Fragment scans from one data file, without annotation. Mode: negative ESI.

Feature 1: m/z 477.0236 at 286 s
281.2455 <10000>
167.8805 <352>
194.9996 <352>
284.2606 <352>
288.7727 <352>

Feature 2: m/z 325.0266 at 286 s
183.0072 <10000>
59.0118 <6535>
164.9823 <4868>
111.0127 <3267>
184.0165 <3267>
59.0075 <1601>
164.9733 <1601>
114.9961 <1400>
177.0420 <1400>
295.1728 <1400>

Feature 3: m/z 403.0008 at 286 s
85.0289 <10000>
320.9787 <10000>
44.9979 <6714>
198.9521 <6714>
59.0209 <3289>
113.0194 <3289>
338.9700 <3289>
41.9975 <2876>
94.9266 <2876>
150.9882 <2876>
191.0103 <2876>
221.0676 <2876>
249.0686 <2876>
266.9688 <2876>
296.1681 <2876>
365.2662 <2876>

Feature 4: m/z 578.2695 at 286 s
152.9908 <10000>
433.2277 <5215>
94.9262 <2094>
255.2281 <2094>
78.9532 <1025>
268.7986 <1025>
279.2282 <1025>
578.2615 <1025>
138.1089 <897>
253.2126 <897>
298.0443 <897>
403.1529 <897>
468.6723 <897>
500.2029 <897>
540.2863 <897>

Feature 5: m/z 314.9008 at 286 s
255.2281 <10000>
277.1502 <1344>
129.1016 <902>
74.9864 <442>
89.0228 <442>
112.0041 <442>
141.0977 <442>
223.0198 <442>
271.0853 <442>
281.0246 <442>
42.9969 <387>
123.0589 <387>
170.0636 <387>

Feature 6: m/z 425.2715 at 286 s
111.0141 <10000>
222.0250 <10000>
294.9606 <10000>
191.0016 <8750>

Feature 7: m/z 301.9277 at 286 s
61.9853 <10000>
89.9662 <10000>
226.0272 <10000>
41.9944 <8750>
188.0828 <8750>

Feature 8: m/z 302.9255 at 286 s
110.0188 <10000>
111.0129 <10000>
41.9955 <5981>
92.9274 <5981>
200.0555 <5981>
59.0184 <4016>
82.0294 <4016>
135.0281 <4016>
140.0314 <4016>
92.9220 <1968>
135.0232 <1968>
152.0119 <1968>
267.0624 <1968>
71.9870 <1721>
96.9173 <1721>
192.0079 <1721>
213.0802 <1721>

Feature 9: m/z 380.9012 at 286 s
59.0108 <10000>
318.8994 <1134>
72.0071 <555>
63.9884 <486>
108.0526 <486>
289.1418 <486>
353.1187 <486>

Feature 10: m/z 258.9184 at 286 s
59.0131 <10000>
199.1636 <7451>
214.9008 <7451>
240.9127 <7451>
42.9951 <2449>
42.9997 <2449>
75.0047 <2449>
190.0050 <2142>

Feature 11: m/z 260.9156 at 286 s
43.0003 <10000>
93.0316 <4897>
141.1297 <4897>
99.0016 <4285>
127.0520 <4285>
160.0914 <4285>
187.1004 <4285>
209.9897 <4285>

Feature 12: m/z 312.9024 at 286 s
91.0209 <10000>
126.9031 <5493>
59.0087 <4414>
126.8952 <3289>
61.9843 <2207>
91.0155 <2207>
119.9781 <2207>
255.2303 <2207>
57.0317 <1081>
253.1701 <1081>
297.0327 <1081>
297.0399 <1081>
111.0396 <946>
137.0228 <946>

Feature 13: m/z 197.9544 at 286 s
61.9891 <10000>
59.0166 <2279>
41.9994 <1116>
65.9988 <1116>
92.0360 <1116>
113.0240 <1116>
86.0280 <977>
107.0392 <977>
181.0322 <977>

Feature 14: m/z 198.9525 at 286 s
79.9549 <10000>
43.0006 <3989>
59.0184 <2678>
86.0237 <2678>
42.9979 <1311>
45.9951 <1311>
59.0076 <1311>
69.0371 <1311>
79.9524 <1311>
83.0491 <1147>
106.9777 <1147>
183.9941 <1147>

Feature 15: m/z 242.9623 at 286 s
59.0153 <10000>
61.9878 <1812>
112.9878 <1812>
149.9982 <1812>
68.9918 <1216>
78.9645 <1216>
57.0329 <595>
74.9914 <595>
99.0491 <521>

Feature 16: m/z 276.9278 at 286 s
59.0109 <10000>
111.0189 <4897>
117.0153 <4897>
72.9915 <4285>
99.9236 <4285>
200.9276 <4285>

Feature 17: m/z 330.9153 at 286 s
258.9222 <10000>
59.0187 <477>
313.2487 <477>
59.0123 <320>
198.9600 <320>

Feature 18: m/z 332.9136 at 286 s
258.9242 <10000>
260.9124 <1702>
215.0448 <684>
119.0106 <335>
161.9908 <335>
232.9099 <335>
297.0932 <335>

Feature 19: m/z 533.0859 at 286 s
161.0420 <10000>
291.0614 <5078>
143.0324 <3782>
245.0634 <3782>
87.0129 <2539>
113.0205 <2539>
216.9974 <2539>
315.0735 <2539>
533.0869 <2539>
44.9967 <1243>
87.0037 <1243>
129.0107 <1243>
138.9824 <1243>
141.0176 <1243>
159.0257 <1243>
179.0418 <1243>
279.2071 <1243>
333.0647 <1243>
451.0067 <1243>
475.2375 <1243>
109.0248 <1088>
206.0429 <1088>

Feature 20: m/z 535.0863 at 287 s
477.2538 <10000>
78.9530 <4897>
129.0200 <4897>
152.9921 <4897>
291.0630 <4897>
72.9914 <4285>
113.0575 <4285>
283.2578 <4285>
466.3047 <4285>

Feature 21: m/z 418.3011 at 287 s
154.0560 <10000>
418.3005 <8081>
221.0602 <3245>
152.8758 <1589>
171.0599 <1589>
374.3080 <1589>
57.9742 <1390>
101.0274 <1390>
121.0235 <1390>
145.0307 <1390>
164.9859 <1390>
205.0607 <1390>
271.8102 <1390>
334.0810 <1390>

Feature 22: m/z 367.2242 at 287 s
331.2466 <10000>
59.0130 <3281>
122.9733 <1451>
329.2324 <1451>
45.0023 <477>
164.9755 <477>
307.2481 <477>
313.2308 <477>
349.2337 <477>
99.9952 <417>
120.9713 <417>
182.0865 <417>
295.0604 <417>

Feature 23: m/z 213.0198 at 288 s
59.0108 <10000>
85.0272 <10000>
59.0162 <4897>
63.9660 <4897>
87.0442 <4285>

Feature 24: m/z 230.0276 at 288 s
59.0098 <10000>
41.9982 <331>
89.0215 <331>

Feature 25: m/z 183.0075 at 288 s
68.9941 <10000>
109.0132 <5254>
112.9893 <3525>
82.0029 <1726>
101.0574 <1726>
152.9978 <1726>
65.9997 <1511>

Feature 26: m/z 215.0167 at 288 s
59.0087 <10000>
94.9221 <5000>
96.9186 <5000>
61.9854 <2449>
92.9206 <2449>
55.0218 <2142>

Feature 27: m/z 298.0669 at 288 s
89.0202 <10000>
183.0059 <10000>
265.9859 <10000>
149.0032 <8749>
167.0672 <8749>
211.0697 <8749>
238.0054 <8749>

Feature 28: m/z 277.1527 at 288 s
130.0788 <10000>
61.9887 <5000>
57.0306 <2449>
205.0810 <2449>
214.9372 <2449>
83.0503 <2142>
97.0304 <2142>
127.1132 <2142>
177.0757 <2142>
259.1425 <2142>

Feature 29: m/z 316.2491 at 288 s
135.0298 <10000>
122.9717 <4700>
256.2400 <3066>
256.2288 <1835>
149.0392 <603>
235.9946 <603>
40.0075 <528>
110.0336 <528>
164.9936 <528>
212.1964 <528>

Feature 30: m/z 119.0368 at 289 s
59.0141 <10000>
